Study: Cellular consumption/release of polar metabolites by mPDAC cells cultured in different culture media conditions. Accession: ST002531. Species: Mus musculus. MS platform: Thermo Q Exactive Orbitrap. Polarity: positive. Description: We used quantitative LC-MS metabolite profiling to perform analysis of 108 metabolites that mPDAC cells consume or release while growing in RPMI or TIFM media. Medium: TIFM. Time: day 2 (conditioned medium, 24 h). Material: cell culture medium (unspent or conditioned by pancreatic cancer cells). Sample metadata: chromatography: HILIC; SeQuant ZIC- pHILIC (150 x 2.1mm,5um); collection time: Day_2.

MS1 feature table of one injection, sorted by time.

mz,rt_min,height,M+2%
74.079,13.03,1.9e5,-
185.093,13.03,1.2e5,-
177.088,13.03,1.1e5,-
135.587,13.03,1.1e5,-
238.200,13.03,8.8e4,-
331.134,13.03,8.0e4,-
222.113,13.03,7.9e4,-
188.445,13.03,7.2e4,-
865.315,13.03,7.1e4,-
213.124,13.03,5.9e4,-
250.192,13.03,5.8e4,-
276.145,13.03,5.6e4,-
145.986,13.03,5.5e4,-
437.021,13.03,5.3e4,-
92.071,13.03,5.1e4,-
236.129,13.03,4.3e4,-
181.134,13.03,4.2e4,-
349.202,13.03,4.1e4,-
137.111,13.05,8.1e5,-
177.062,13.05,4.2e5,-
139.112,13.05,1.7e5,-
140.119,13.05,1.3e5,-
188.129,13.05,9.9e4,-
270.205,13.05,9.8e4,-
753.788,13.05,6.3e4,-
297.218,13.05,6.1e4,-
401.248,13.05,5.9e4,-
74.024,13.05,5.9e4,-
103.087,13.05,5.2e4,-
174.128,13.05,5.2e4,-
159.450,13.05,4.9e4,-
208.134,13.05,4.6e4,-
189.098,13.05,4.5e4,-
360.180,13.05,4.4e4,-
182.078,13.07,8.4e4,-
213.095,13.07,6.7e4,-
201.087,13.07,6.5e4,-
210.113,13.07,6.5e4,-
136.062,13.07,6.0e4,-
190.050,13.07,5.9e4,-
